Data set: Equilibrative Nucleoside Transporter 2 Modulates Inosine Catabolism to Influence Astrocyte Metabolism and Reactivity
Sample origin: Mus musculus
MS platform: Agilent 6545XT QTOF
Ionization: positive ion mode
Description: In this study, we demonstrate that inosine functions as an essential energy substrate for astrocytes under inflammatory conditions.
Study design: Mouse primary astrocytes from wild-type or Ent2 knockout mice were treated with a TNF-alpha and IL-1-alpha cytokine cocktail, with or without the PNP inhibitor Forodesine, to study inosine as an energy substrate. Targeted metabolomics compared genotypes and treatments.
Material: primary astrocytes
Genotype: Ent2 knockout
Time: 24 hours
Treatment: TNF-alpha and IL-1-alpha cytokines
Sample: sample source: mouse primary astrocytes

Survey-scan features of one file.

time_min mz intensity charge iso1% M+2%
1.47 308.138 3.4e2 - - -
1.47 193.122 2.7e2 - - -
1.48 86.060 1.5e3 - - -
1.48 283.950 9.8e2 - - -
1.48 383.989 4.3e2 - - -
1.49 104.071 1.1e3 - - -
1.49 134.081 1.1e3 - - -
1.49 241.031 9.4e2 - - -
1.49 269.197 4.7e2 - - -
1.49 170.083 3.5e2 - - -
1.50 467.245 1.1e3 - - -
1.50 140.101 6.0e2 - - -
1.50 421.328 4.2e2 - - -
1.50 546.999 2.9e2 - - -
1.50 140.125 2.6e2 - - -
1.50 204.226 8.7e2 - - -
1.50 120.055 4.6e2 - - -
1.51 263.012 7.4e2 - - -
1.51 306.977 5.6e2 - - -
1.51 322.950 4.9e2 - - -
1.51 525.015 3.6e2 - - -
1.52 150.112 1.1e3 - - -
1.53 300.968 1.6e3 - - -
1.53 562.971 3.1e2 - - -
1.54 124.086 1.0e3 - - -
1.55 74.096 3.6e2 - - -
1.55 129.023 1.4e3 - - -
1.55 130.141 8.2e2 - - -
1.55 213.032 6.8e2 - - -
1.55 159.007 3.1e2 - - -
1.56 172.181 2.7e2 - - -
1.57 75.091 3.9e2 - - -
1.57 94.064 2.9e2 - - -
1.60 143.029 4.6e2 - - -
1.60 99.055 4.6e2 - - -
1.61 149.082 5.2e2 - - -
1.62 126.074 1.4e3 - - -
1.62 288.288 4.2e2 - - -
1.63 168.065 1.1e3 - - -
1.63 56.049 4.0e2 - - -
1.64 130.086 6.5e2 - - -
1.65 245.095 3.5e2 - - -
1.65 160.901 1.0e3 - - -
1.65 142.122 3.7e2 - - -
1.66 261.188 4.7e2 - - -
1.66 77.014 3.3e2 - - -
1.66 157.086 3.1e2 - - -
1.66 317.200 2.9e2 - - -
1.67 350.028 4.0e2 - - -
1.67 100.040 3.8e2 - - -
1.67 75.092 3.5e2 - - -
1.68 110.058 4.0e2 - - -
1.68 376.257 2.8e2 - - -
1.69 82.040 6.1e2 - - -
1.69 211.133 3.1e2 - - -
1.70 200.037 1.3e3 - - -
1.70 155.107 3.1e2 - - -
1.70 251.982 4.5e2 - - -
1.70 112.076 3.6e2 - - -
1.71 55.054 4.1e2 - - -
1.72 183.102 4.2e2 - - -
1.72 262.981 3.2e2 - - -
1.72 425.362 2.8e2 - - -
1.73 144.011 5.3e2 - - -
1.73 119.087 3.8e2 - - -
1.73 83.085 3.3e2 - - -
1.73 250.891 3.2e2 - - -
1.74 105.954 4.3e2 - - -
1.74 85.028 3.9e2 - - -
1.75 178.134 1.2e3 - - -
1.75 123.116 3.4e2 - - -
1.76 222.112 4.4e2 - - -
1.77 79.054 3.8e2 - - -
1.78 103.955 1.1e3 - - -
1.78 117.110 4.2e2 - - -
1.78 155.107 4.0e2 - - -
1.79 317.200 7.2e2 - - -
1.79 227.124 3.7e2 - - -
1.79 86.071 8.6e2 - - -
1.80 200.094 1.6e3 - - -
1.80 152.070 6.9e2 - - -
1.80 70.065 6.1e2 - - -
1.80 96.080 5.9e2 - - -
1.80 90.110 4.3e2 - - -
1.80 181.058 3.2e2 - - -
1.80 156.148 3.0e2 - - -
1.81 223.976 6.7e2 - - -
1.81 152.022 4.1e2 - - -
1.82 339.140 4.4e2 - - -
1.82 288.288 3.3e2 - - -
1.82 143.154 3.2e2 - - -
1.82 122.096 3.2e2 - - -
1.83 55.054 5.2e2 - - -
1.83 181.123 3.6e2 - - -
1.83 108.080 3.2e2 - - -
1.83 241.008 3.0e2 - - -
1.84 110.096 8.6e2 - - -
1.84 198.196 6.1e2 - - -
1.84 228.193 3.8e2 - - -
1.84 122.081 1.2e3 - - -
1.84 181.009 4.2e2 - - -
1.84 296.243 3.9e2 - - -
1.84 370.106 3.7e2 - - -
1.85 175.001 1.5e3 - - -
1.85 196.144 1.0e3 - - -
1.85 139.075 6.0e2 - - -
1.85 153.091 4.0e2 - - -
1.85 211.133 2.9e2 - - -
1.86 253.061 7.0e2 - - -
1.86 80.948 6.8e2 - - -
1.86 96.922 6.6e2 - - -
1.86 93.044 5.4e2 - - -
1.86 376.183 4.9e2 - - -
1.86 185.165 4.6e2 - - -
1.86 85.065 4.3e2 - - -
1.86 85.028 3.9e2 - - -
1.86 330.056 3.6e2 - - -
1.87 213.068 1.4e3 - - -
1.87 272.185 1.1e3 - - -
1.87 158.027 6.5e2 - - -
1.87 128.071 5.2e2 - - -
1.87 100.112 5.1e2 - - -
1.87 240.101 4.9e2 - - -
1.87 179.116 4.7e2 - - -
1.87 83.085 4.7e2 - - -
1.87 111.042 4.4e2 - - -
1.87 99.055 4.0e2 - - -
1.87 55.029 3.9e2 - - -
1.87 372.077 3.7e2 - - -
1.87 114.893 3.0e2 - - -
1.88 120.019 1.2e3 - - -
1.88 82.040 5.6e2 - - -
1.88 427.376 4.5e2 - - -
1.88 156.139 4.4e2 - - -
1.88 299.015 3.6e2 - - -
1.88 193.994 3.3e2 - - -
1.89 201.087 1.4e3 - - -
1.89 183.996 8.0e2 - - -
1.89 112.895 7.7e2 - - -
1.89 159.058 6.7e2 - - -
1.89 181.999 6.5e2 - - -
1.89 129.101 6.4e2 - - -
1.89 399.346 6.2e2 - - -
1.89 225.035 4.9e2 - - -
1.89 244.011 4.8e2 - - -
1.89 290.122 4.8e2 - - -
1.89 391.284 4.5e2 - - -
1.89 130.032 4.3e2 - - -
1.89 119.073 1.5e3 - - -
1.89 446.052 1.2e3 - - -
1.89 444.056 9.8e2 - - -
1.89 118.065 8.3e2 - - -
1.89 499.056 7.6e2 - - -
1.89 501.052 6.2e2 - - -
1.89 141.010 6.1e2 - - -
1.89 717.058 4.2e2 - - -
1.90 713.064 8.8e2 - - -
1.90 393.050 8.8e2 - - -
1.90 391.052 8.6e2 - - -
1.90 711.067 7.7e2 - - -
1.90 715.061 7.4e2 - - -
1.90 448.050 6.8e2 - - -
1.90 442.058 4.3e2 - - -
1.90 709.070 3.8e2 - - -
1.91 497.058 4.9e2 - - -
1.91 395.047 4.2e2 - - -
1.91 552.057 4.2e2 - - -
1.91 450.045 2.9e2 - - -
1.92 389.055 3.6e2 - - -
1.94 553.056 3.3e2 - - -
1.94 339.048 2.6e2 - - -
1.99 1196.082 4.6e2 - - -
2.00 141.067 1.3e3 - - -
2.01 1192.087 4.2e2 - - -
2.02 1194.085 5.0e2 - - -
2.03 71.037 1.1e3 - - -
2.04 126.037 5.6e2 - - -
2.05 124.041 8.2e2 - - -
2.07 230.046 1.5e3 - - -
2.07 181.037 1.3e3 - - -
2.07 143.063 9.8e2 - - -
2.07 90.060 9.4e2 - - -
2.07 107.087 8.7e2 - - -
2.07 289.040 5.1e2 - - -
2.08 246.170 1.0e3 - - -
2.08 234.040 7.8e2 - - -
2.08 342.043 7.0e2 - - -
2.08 249.070 3.4e2 - - -
2.09 194.070 6.6e2 - - -
2.09 196.067 6.4e2 - - -
2.09 150.022 1.3e3 - - -
2.09 235.002 3.9e2 - - -
2.10 183.996 1.3e3 - - -
2.10 95.024 7.2e2 - - -
2.10 197.973 5.4e2 - - -
2.10 128.016 3.7e2 - - -
2.10 81.913 3.1e2 - - -
2.11 119.035 1.3e3 - - -
2.11 110.045 8.7e2 - - -
2.11 94.040 7.7e2 - - -
2.11 290.002 7.5e2 - - -
2.11 345.001 6.4e2 - - -
2.11 288.005 5.7e2 - - -
2.11 341.008 4.8e2 - - -
2.11 185.993 4.7e2 - - -
2.11 285.101 4.6e2 - - -
2.11 93.019 4.3e2 - - -
2.11 159.051 3.6e2 - - -
2.11 360.976 3.4e2 - - -
2.12 181.999 1.4e3 - - -
2.12 233.004 8.5e2 - - -
2.12 343.005 8.1e2 - - -
2.12 85.910 6.2e2 - - -
2.12 291.998 5.3e2 - - -
2.12 200.038 5.0e2 - - -
2.12 78.984 4.9e2 - - -
2.12 186.953 4.9e2 - - -
2.12 204.925 4.7e2 - - -
2.12 358.978 3.9e2 - - -
2.12 154.086 3.1e2 - - -
2.13 149.023 1.4e3 - - -
2.13 83.911 1.1e3 - - -
2.13 99.044 8.7e2 - - -
2.13 399.346 7.1e2 - - -
2.13 427.377 5.8e2 - - -
2.13 188.951 5.4e2 - - -
2.13 195.138 4.7e2 - - -
2.13 199.970 4.6e2 - - -
2.13 202.927 4.2e2 - - -
2.13 82.914 3.1e2 - - -
2.13 116.071 3.0e2 - - -
2.13 363.933 2.8e2 - - -
2.14 127.075 6.5e2 - - -
2.14 236.999 4.4e2 - - -
2.14 111.055 4.2e2 - - -
2.14 124.076 3.9e2 - - -
2.14 425.362 3.9e2 - - -
2.14 83.050 3.7e2 - - -
2.14 97.028 3.4e2 - - -
2.14 226.106 3.2e2 - - -
2.14 112.895 9.3e2 - - -
2.14 96.922 6.2e2 - - -
2.14 83.085 5.0e2 - - -
2.14 313.096 4.1e2 - - -
2.14 108.044 3.6e2 - - -
2.14 229.154 3.3e2 - - -
2.15 101.060 7.3e2 - - -
2.15 130.086 4.2e2 - - -
2.15 244.153 3.5e2 - - -
2.15 98.919 2.9e2 - - -
2.15 112.095 2.8e2 - - -
2.16 80.050 5.8e2 - - -
2.16 128.070 5.8e2 - - -
2.17 615.401 7.6e2 - - -
2.17 57.044 3.9e2 - - -
2.17 114.893 3.4e2 - - -
2.18 73.011 1.5e3 - - -
2.18 139.032 7.8e2 - - -
2.18 171.059 5.2e2 - - -
2.18 74.060 3.7e2 - - -
2.18 71.086 2.6e2 - - -
2.19 140.016 1.5e3 - - -
2.19 85.028 1.4e3 - - -
2.19 170.044 1.1e3 - - -
2.19 183.077 1.0e3 - - -
2.19 144.011 8.1e2 - - -
2.19 90.037 7.6e2 - - -
2.19 57.034 6.0e2 - - -
2.19 111.044 5.1e2 - - -
2.19 96.045 3.7e2 - - -
2.19 102.055 1.3e3 - - -
2.19 79.054 1.0e3 - - -
2.19 157.043 9.7e2 - - -
2.19 93.070 9.5e2 - - -
2.19 80.948 7.5e2 - - -
2.19 121.101 6.7e2 - - -
2.19 239.046 4.9e2 - - -
2.19 243.040 4.7e2 - - -
2.19 173.081 4.5e2 - - -
2.19 104.107 4.4e2 - - -
2.19 179.079 4.0e2 - - -
2.19 157.086 3.8e2 - - -
2.19 119.086 3.7e2 - - -
2.19 82.945 3.1e2 - - -
2.20 107.049 1.5e3 - - -
2.20 239.186 9.0e2 - - -
2.20 297.154 3.2e2 - - -
2.20 150.111 3.2e2 - - -
2.21 95.086 1.0e3 - - -
2.21 190.014 7.2e2 - - -
2.21 109.101 6.7e2 - - -
2.21 199.090 5.2e2 - - -
2.21 141.101 4.6e2 - - -
2.21 121.064 4.4e2 - - -
2.21 149.059 3.5e2 - - -
2.22 131.049 1.0e3 - - -
2.22 156.048 7.2e2 - - -
2.22 210.050 4.9e2 - - -
2.22 235.020 4.1e2 - - -
2.22 199.983 3.1e2 - - -
2.22 257.067 2.6e2 - - -
2.23 141.092 3.8e2 - - -
2.23 154.033 3.7e2 - - -
2.23 169.062 3.6e2 - - -
2.23 288.289 2.6e2 - - -
2.24 200.095 1.1e3 - - -
2.24 159.028 9.4e2 - - -
2.24 89.042 7.0e2 - - -
2.24 303.010 5.8e2 - - -
2.24 124.086 5.3e2 - - -
2.24 372.007 4.6e2 - - -
2.24 111.055 3.3e2 - - -
2.24 229.063 2.7e2 - - -
2.24 125.107 1.5e3 - - -
2.24 169.086 6.8e2 - - -
2.25 132.080 1.4e3 - - -
2.25 95.060 1.1e3 - - -
2.25 205.096 7.9e2 - - -
2.25 85.065 5.5e2 - - -
2.25 123.116 4.4e2 - - -
2.25 199.107 4.2e2 - - -
2.26 247.074 1.3e3 - - -
2.26 146.060 1.1e3 - - -
2.26 253.075 9.3e2 - - -
2.26 227.096 5.3e2 - - -
2.26 156.077 4.8e2 - - -
2.26 167.068 4.8e2 - - -
2.26 118.066 4.8e2 - - -
2.26 421.328 4.0e2 - - -
2.26 142.065 3.8e2 - - -
2.26 196.053 3.6e2 - - -
2.26 131.069 3.4e2 - - -
2.26 143.078 2.9e2 - - -
2.27 139.050 5.7e2 - - -
2.27 144.080 5.3e2 - - -
2.27 392.195 4.0e2 - - -
2.28 123.081 1.5e3 - - -
2.28 81.070 8.9e2 - - -
2.28 240.043 8.7e2 - - -
2.28 111.080 7.5e2 - - -
2.28 182.080 5.9e2 - - -
2.28 105.070 3.8e2 - - -
2.28 225.080 3.2e2 - - -
2.28 179.106 2.8e2 - - -
2.29 130.065 6.8e2 - - -
2.29 225.131 5.0e2 - - -
2.29 269.088 4.2e2 - - -
2.29 222.112 4.0e2 - - -
2.29 115.076 7.5e2 - - -
2.29 139.075 6.1e2 - - -
2.29 109.039 4.1e2 - - -
2.29 323.145 3.1e2 - - -
2.30 242.126 1.2e3 - - -
2.30 223.976 8.7e2 - - -
2.30 153.091 6.4e2 - - -
2.30 231.025 4.4e2 - - -
2.30 116.126 2.6e2 - - -
2.31 116.071 8.8e2 - - -
2.31 125.096 4.9e2 - - -
2.31 251.981 4.7e2 - - -
2.31 94.065 4.3e2 - - -
2.32 210.196 3.8e2 - - -
2.32 165.054 3.3e2 - - -
2.32 393.285 3.0e2 - - -
2.33 326.091 8.3e2 - - -
2.33 181.123 4.8e2 - - -
2.33 215.137 4.8e2 - - -
2.33 253.127 3.8e2 - - -
2.33 242.059 3.5e2 - - -
2.33 237.194 3.2e2 - - -
2.34 98.975 1.6e3 - - -
2.34 162.021 7.0e2 - - -
2.34 276.178 4.6e2 - - -
2.34 269.087 3.6e2 - - -
2.34 219.041 3.3e2 - - -
2.34 447.343 2.5e2 - - -
2.34 83.060 1.6e3 - - -
2.34 395.089 1.2e3 - - -
2.34 213.032 1.2e3 - - -
2.34 82.065 1.1e3 - - -
2.34 101.071 8.1e2 - - -
2.34 158.027 5.1e2 - - -
2.34 140.126 4.5e2 - - -
2.34 136.075 4.5e2 - - -
2.34 298.025 3.7e2 - - -
2.35 306.049 1.1e3 - - -
2.35 228.097 1.1e3 - - -
2.35 386.083 1.0e3 - - -
2.35 168.011 9.9e2 - - -
2.35 98.006 9.2e2 - - -
2.35 250.080 8.3e2 - - -
2.35 222.085 7.5e2 - - -
2.35 199.054 7.5e2 - - -
2.35 292.072 6.3e2 - - -
2.35 247.056 5.9e2 - - -
2.35 102.001 5.2e2 - - -
2.35 129.102 4.5e2 - - -
2.35 122.096 4.2e2 - - -
2.35 161.037 3.8e2 - - -
2.35 94.040 3.7e2 - - -
